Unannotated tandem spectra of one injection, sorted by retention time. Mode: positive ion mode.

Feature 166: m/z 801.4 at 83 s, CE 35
777.5 999

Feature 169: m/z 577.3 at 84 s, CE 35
502.6 999

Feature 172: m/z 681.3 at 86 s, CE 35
665.2 999

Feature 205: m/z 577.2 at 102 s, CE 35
159.6 999

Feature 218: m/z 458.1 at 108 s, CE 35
145.4 999

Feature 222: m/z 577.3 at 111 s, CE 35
337.0 999

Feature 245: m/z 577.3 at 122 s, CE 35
153.4 999

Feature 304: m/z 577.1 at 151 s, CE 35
194.2 999

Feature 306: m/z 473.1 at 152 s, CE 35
173.7 434
336.3 999

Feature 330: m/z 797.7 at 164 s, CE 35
373.3 999

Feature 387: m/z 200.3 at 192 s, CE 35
129.1 999

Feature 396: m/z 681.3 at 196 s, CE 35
545.0 999

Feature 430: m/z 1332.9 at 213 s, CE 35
1315.8 999

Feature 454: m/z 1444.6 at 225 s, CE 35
1021.2 999

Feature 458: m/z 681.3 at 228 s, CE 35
498.8 999

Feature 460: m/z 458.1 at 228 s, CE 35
401.6 999

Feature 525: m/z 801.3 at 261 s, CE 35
210.8 999

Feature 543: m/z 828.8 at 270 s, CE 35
449.6 999

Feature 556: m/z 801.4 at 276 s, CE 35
407.6 999

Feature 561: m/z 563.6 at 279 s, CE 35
472.5 999

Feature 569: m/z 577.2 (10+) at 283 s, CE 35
1114.3 999

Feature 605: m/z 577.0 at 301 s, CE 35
561.9 999

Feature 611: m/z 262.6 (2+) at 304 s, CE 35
217.1 217
220.0 454
221.0 999
222.0 629
238.9 241
241.0 340
242.0 346
243.1 395
245.1 550
249.5 343

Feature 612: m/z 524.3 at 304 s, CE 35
406.0 127
419.9 999
421.0 160
464.0 118
464.9 796
465.9 144
477.7 187
479.0 88
482.6 127
505.8 62

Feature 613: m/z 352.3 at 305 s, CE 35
127.0 22
128.1 20
312.2 999
329.6 403
330.2 787
335.3 41

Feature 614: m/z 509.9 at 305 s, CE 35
405.9 999
420.1 759
424.9 94
450.8 758
464.0 178
467.4 95
468.7 143
485.5 103
491.5 222
501.2 117

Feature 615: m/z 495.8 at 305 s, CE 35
392.0 570
405.9 999
436.8 968
449.9 247
451.1 246
453.9 250
455.1 330
477.0 162
477.8 405
478.5 170

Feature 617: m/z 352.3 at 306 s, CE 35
127.0 54
311.2 893
312.3 236
313.3 67
329.1 999
330.1 262
331.1 90

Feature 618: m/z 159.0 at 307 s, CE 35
91.0 45
96.9 999
107.0 40
112.9 52
115.0 173
116.9 67
117.9 125
128.9 93
131.1 34
141.0 103

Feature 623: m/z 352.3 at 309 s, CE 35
127.0 52
311.2 780
312.3 221
313.3 60
329.0 999
330.1 272
331.1 86

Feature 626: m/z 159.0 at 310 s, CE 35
91.0 87
96.9 999
106.9 46
115.0 203
116.9 99
117.9 123
128.9 63
131.0 45
140.9 190
158.9 49

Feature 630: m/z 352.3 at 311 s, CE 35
127.1 22
307.2 51
311.7 236
312.3 780
328.6 26
329.4 205
330.2 999
335.2 73

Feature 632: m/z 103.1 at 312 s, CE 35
59.9 999
81.8 291
84.9 142
90.8 216

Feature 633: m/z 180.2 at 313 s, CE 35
80.0 36
108.1 37
134.1 44
135.9 45
138.1 117
139.1 263
152.1 97
157.1 84
162.1 288
163.2 999

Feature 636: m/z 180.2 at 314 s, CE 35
90.1 45
107.1 30
108.1 54
134.1 54
138.3 76
139.0 215
151.9 123
157.0 134
162.2 275
163.1 999

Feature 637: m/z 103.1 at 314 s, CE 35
59.9 999
81.8 327
84.9 177
90.8 207

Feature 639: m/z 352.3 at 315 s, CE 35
127.0 37
307.2 36
308.0 32
311.1 122
312.3 951
324.8 21
329.5 513
330.2 999
335.2 75
339.2 25

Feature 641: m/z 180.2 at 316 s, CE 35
81.0 39
107.1 80
113.0 30
123.1 55
133.0 78
137.1 56
139.1 31
151.1 147
161.1 213
163.0 999

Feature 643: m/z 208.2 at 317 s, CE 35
162.0 25
162.9 26
166.9 999
180.1 30
184.9 452
190.0 124
190.9 61
196.3 36
208.1 23

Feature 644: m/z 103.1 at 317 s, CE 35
59.9 999
81.8 214
85.0 175
90.7 158

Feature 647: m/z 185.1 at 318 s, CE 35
139.1 58
140.0 116
140.9 170
142.0 177
143.0 788
144.0 999
145.0 70
149.2 162
167.0 859
185.2 136

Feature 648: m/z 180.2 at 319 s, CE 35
90.0 29
108.2 44
134.1 28
137.1 20
138.0 70
139.0 111
152.2 69
157.1 45
162.2 237
163.2 999

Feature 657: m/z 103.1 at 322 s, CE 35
59.9 999
81.8 279
84.9 215
90.8 178

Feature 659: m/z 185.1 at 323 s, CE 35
140.0 187
141.1 206
142.1 153
143.0 751
144.0 999
145.0 77
149.1 160
166.3 192
167.1 816
185.1 107

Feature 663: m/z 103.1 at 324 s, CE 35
59.9 999
81.8 279
84.8 204
90.7 180

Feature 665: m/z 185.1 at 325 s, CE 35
140.1 134
141.0 155
142.1 169
143.0 707
144.0 999
145.0 85
149.1 157
166.1 102
167.1 772
184.9 113

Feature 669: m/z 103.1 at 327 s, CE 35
60.0 999
81.9 240
84.9 261
90.7 153

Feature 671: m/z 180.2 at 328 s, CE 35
81.0 47
107.1 86
113.1 33
123.0 62
133.1 102
137.1 43
139.1 36
151.1 168
161.1 272
163.0 999

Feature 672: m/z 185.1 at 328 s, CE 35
113.0 69
139.0 78
141.1 260
144.1 999
149.2 217
157.1 70
162.0 77
167.1 978
176.2 112
185.1 204

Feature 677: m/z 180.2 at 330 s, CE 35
81.1 41
107.0 73
113.0 40
123.0 42
133.0 93
137.1 42
139.1 35
151.2 159
161.1 258
163.0 999

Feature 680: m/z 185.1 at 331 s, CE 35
123.1 78
125.1 65
141.0 299
143.2 93
144.0 994
149.1 247
157.1 87
167.0 999
176.3 98
185.1 196

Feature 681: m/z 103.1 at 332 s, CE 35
59.9 999
81.8 276
84.8 288
90.7 192

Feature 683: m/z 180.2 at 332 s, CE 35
81.1 33
107.1 78
113.0 30
123.0 41
133.1 84
137.1 42
139.1 29
151.1 150
161.1 233
163.1 999

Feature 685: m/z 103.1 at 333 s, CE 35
59.1 27
60.1 999
81.8 175
84.8 291
90.7 138

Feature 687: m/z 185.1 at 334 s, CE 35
123.1 67
139.1 76
141.1 204
142.9 72
144.0 999
149.2 244
157.0 67
167.1 930
176.2 72
185.0 148

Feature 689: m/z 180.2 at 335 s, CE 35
81.1 45
107.1 88
113.0 43
123.0 46
133.1 112
137.1 52
151.1 165
161.1 271
162.4 100
163.1 999

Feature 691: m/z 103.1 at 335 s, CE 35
59.9 999
81.8 194
85.0 281
90.7 143

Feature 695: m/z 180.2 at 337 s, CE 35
81.1 39
107.0 88
113.0 48
123.1 40
133.1 98
137.1 45
139.0 32
151.1 152
161.1 242
163.1 999

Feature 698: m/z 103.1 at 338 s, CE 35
60.0 999
81.8 239
84.9 272
90.7 196

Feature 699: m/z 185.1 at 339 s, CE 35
113.0 85
122.9 81
141.0 259
143.1 98
144.0 999
149.1 192
157.1 91
167.0 959
176.3 73
185.1 205

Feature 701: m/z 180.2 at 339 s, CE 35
81.1 40
107.1 79
113.0 44
133.1 104
137.1 45
139.1 33
140.0 34
151.1 161
161.1 243
163.1 999

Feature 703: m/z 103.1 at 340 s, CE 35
60.0 999
81.8 284
84.9 394
90.7 170

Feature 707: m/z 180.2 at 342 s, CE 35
81.1 40
107.0 81
112.9 48
123.1 41
133.1 108
137.0 47
140.0 38
151.1 166
161.1 246
163.1 999

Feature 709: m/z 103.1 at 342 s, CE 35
59.9 999
81.9 253
84.9 337
90.8 237

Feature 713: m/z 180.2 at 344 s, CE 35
81.0 44
107.1 101
113.0 52
133.0 103
137.1 48
139.1 35
140.0 41
151.1 178
161.1 270
163.0 999

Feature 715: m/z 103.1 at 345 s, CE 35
59.9 999
81.4 72
82.1 239
84.9 330
90.7 160

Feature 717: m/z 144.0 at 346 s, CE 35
84.9 999
97.9 352
100.0 131
102.0 74
116.1 41
123.5 22
126.0 351
127.1 31
132.2 33

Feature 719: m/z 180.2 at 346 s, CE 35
81.1 56
107.1 100
113.1 50
123.1 41
133.1 117
137.1 52
140.0 39
151.1 185
161.1 270
163.0 999

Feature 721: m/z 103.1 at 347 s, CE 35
60.0 999
81.8 217
84.9 362
90.7 181

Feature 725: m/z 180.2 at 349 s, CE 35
81.1 49
107.0 98
113.0 44
133.0 121
137.0 44
140.0 42
151.1 178
161.1 294
162.2 68
163.1 999

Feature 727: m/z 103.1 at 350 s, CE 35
59.9 999
81.8 310
84.9 387
90.8 275

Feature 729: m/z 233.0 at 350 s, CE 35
153.0 230
171.2 37
174.1 98
177.0 66
187.0 62
191.8 999
195.0 74
209.8 329
215.1 84
217.9 180

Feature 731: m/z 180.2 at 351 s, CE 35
81.1 53
107.1 92
113.0 55
133.1 112
137.1 45
139.0 35
140.0 34
151.1 183
161.1 282
163.0 999

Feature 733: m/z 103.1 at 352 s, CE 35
59.9 999
81.9 267
85.0 310
90.7 217

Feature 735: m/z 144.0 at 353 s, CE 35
84.9 999
88.0 25
98.0 362
100.0 122
102.0 69
102.9 24
116.0 58
123.3 44
126.0 272
127.1 25

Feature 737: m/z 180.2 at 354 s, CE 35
81.1 51
107.1 120
113.0 57
133.1 133
137.1 62
140.0 53
151.1 199
161.0 318
162.2 68
163.2 999

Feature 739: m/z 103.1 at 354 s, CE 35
59.9 999
81.8 281
84.9 376
90.7 218

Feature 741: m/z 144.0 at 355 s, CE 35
85.0 999
88.0 30
97.9 412
99.1 29
100.0 105
101.9 87
103.0 42
116.1 31
126.0 303
127.1 43

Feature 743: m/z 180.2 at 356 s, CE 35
81.0 48
107.0 114
113.1 46
123.0 41
133.1 134
137.1 52
140.1 49
151.1 197
161.1 297
163.0 999

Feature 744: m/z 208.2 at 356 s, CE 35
134.1 24
151.2 21
152.1 43
164.1 25
166.9 999
180.1 38
185.0 438
187.2 29
190.0 119
191.1 82

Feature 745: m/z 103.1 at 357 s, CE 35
59.2 31
60.0 999
81.9 378
84.9 355
90.7 250

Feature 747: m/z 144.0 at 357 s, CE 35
85.0 999
98.1 324
100.0 132
102.0 95
102.9 33
116.1 32
123.3 21
126.0 312
127.1 31
131.7 26

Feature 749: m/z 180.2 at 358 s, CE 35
81.1 64
107.0 116
113.1 60
133.0 130
137.1 62
140.0 47
151.1 215
161.1 332
162.3 70
163.1 999

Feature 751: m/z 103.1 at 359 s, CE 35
59.3 34
59.9 999
81.8 343
84.9 388
90.4 113
91.1 161

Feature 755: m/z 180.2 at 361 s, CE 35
81.0 64
107.1 122
113.0 60
133.1 147
137.1 56
139.1 46
151.1 219
161.1 349
162.2 67
163.1 999

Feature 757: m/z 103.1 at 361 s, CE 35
59.9 999
81.9 281
84.9 346
90.8 245

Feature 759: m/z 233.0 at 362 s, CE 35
153.0 239
171.2 36
174.2 76
177.1 44
187.0 63
191.9 999
195.0 76
209.9 307
215.2 73
218.1 137

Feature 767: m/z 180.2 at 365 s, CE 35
81.0 60
107.1 125
113.1 68
123.1 50
133.1 122
137.0 72
151.1 225
161.0 362
162.2 76
163.1 999

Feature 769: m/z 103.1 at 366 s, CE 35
59.9 999
81.8 258
84.9 301
90.7 197

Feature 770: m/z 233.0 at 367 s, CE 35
153.1 181
174.2 64
177.0 58
187.2 47
191.9 999
195.0 64
209.9 288
215.1 56
217.9 153

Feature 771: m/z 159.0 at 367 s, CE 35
72.1 59
90.9 122
96.9 999
114.0 58
115.0 194
116.9 79
118.0 115
128.9 81
140.9 191
159.0 47

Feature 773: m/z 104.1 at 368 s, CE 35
59.9 999
61.0 45
81.8 321
82.6 156
83.5 318
84.9 373
87.0 29
90.6 217
91.6 103
92.4 160

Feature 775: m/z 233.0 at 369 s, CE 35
153.0 193
171.2 27
174.2 94
176.9 46
187.1 39
192.0 999
194.9 55
209.9 314
215.1 60
218.1 140

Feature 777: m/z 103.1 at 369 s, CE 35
59.9 999
81.8 338
84.9 372
90.7 259

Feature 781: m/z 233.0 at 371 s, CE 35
153.0 298
171.1 54
174.1 76
177.0 66
191.9 999
194.9 66
209.5 68
210.1 260
215.2 74
218.0 137

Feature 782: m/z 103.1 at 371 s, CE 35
60.0 999
81.8 255
84.9 397
90.8 206

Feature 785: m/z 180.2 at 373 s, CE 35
81.1 62
107.1 131
113.0 70
133.1 140
137.1 66
139.0 50
140.0 47
151.1 211
161.1 373
163.0 999

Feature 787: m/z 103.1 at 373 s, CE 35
60.0 999
81.8 377
84.9 375
90.7 286

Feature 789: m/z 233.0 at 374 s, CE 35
153.1 238
171.2 49
174.2 98
177.0 50
187.1 42
192.0 999
195.0 47
209.8 273
215.1 111
218.0 159

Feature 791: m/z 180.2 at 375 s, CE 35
81.0 48
107.0 134
113.0 67
123.1 39
133.0 128
137.1 62
139.9 50
151.1 197
161.1 316
163.0 999

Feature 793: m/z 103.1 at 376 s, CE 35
60.0 999
81.7 316
85.0 365
90.7 230
99.9 20

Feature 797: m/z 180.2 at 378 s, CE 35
81.2 67
107.0 157
113.0 88
133.1 169
137.1 67
140.0 62
151.1 264
161.1 387
162.1 67
163.1 999

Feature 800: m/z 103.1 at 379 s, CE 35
60.0 999
81.8 228
84.9 440
90.7 198

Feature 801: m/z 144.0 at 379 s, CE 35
84.9 999
98.0 343
99.1 31
99.9 113
102.1 82
103.0 35
116.0 38
123.4 29
126.0 352
127.0 42

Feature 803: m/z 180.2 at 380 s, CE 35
78.9 58
107.0 153
113.1 73
133.1 183
137.1 62
139.2 72
151.0 256
161.1 402
162.3 80
163.1 999

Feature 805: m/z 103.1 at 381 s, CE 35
59.9 999
81.9 318
84.8 379
90.7 225

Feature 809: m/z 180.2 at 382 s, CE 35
81.0 60
107.1 135
113.1 80
133.1 146
137.1 74
140.0 54
151.1 236
161.1 384
162.3 78
163.1 999

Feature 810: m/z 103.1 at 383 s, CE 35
59.9 999
81.9 219
84.9 391
90.8 180

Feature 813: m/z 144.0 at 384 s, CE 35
84.9 999
88.0 21
97.9 368
99.9 134
102.1 63
102.9 39
116.0 45
126.1 260
127.0 33
132.5 22

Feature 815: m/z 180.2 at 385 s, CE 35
81.1 75
107.1 156
113.1 84
133.0 153
137.1 73
140.0 54
151.1 235
161.1 390
162.2 100
163.1 999

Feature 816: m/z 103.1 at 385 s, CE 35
59.9 999
81.8 360
85.0 460
90.7 201

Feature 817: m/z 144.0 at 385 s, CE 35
84.8 999
98.0 335
99.9 109
102.0 65
102.9 28
116.0 38
123.6 22
126.0 229
127.1 26

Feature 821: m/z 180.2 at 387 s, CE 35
79.0 54
81.1 67
107.0 136
113.1 91
133.0 143
137.1 69
140.1 48
151.1 246
161.1 394
163.0 999

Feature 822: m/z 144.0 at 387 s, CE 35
85.0 999
97.9 338
100.0 80
102.0 67
102.9 26
115.9 23
123.4 36
126.0 289
127.1 36
132.3 26

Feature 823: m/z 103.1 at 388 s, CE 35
59.9 999
81.8 268
84.8 340
90.7 231

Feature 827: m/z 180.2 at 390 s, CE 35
79.0 54
81.1 91
107.0 156
113.0 86
133.1 160
137.1 81
151.1 255
161.1 408
162.2 79
163.1 999

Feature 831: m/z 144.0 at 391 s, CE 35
84.1 36
84.9 999
88.0 26
98.0 367
99.8 121
102.1 106
103.0 34
116.0 44
126.0 312
127.1 48

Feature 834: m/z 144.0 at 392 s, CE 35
84.9 999
98.0 295
100.0 110
101.9 87
115.9 42
125.9 274
127.1 37

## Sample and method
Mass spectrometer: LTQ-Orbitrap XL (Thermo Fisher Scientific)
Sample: blank or medium control
Title: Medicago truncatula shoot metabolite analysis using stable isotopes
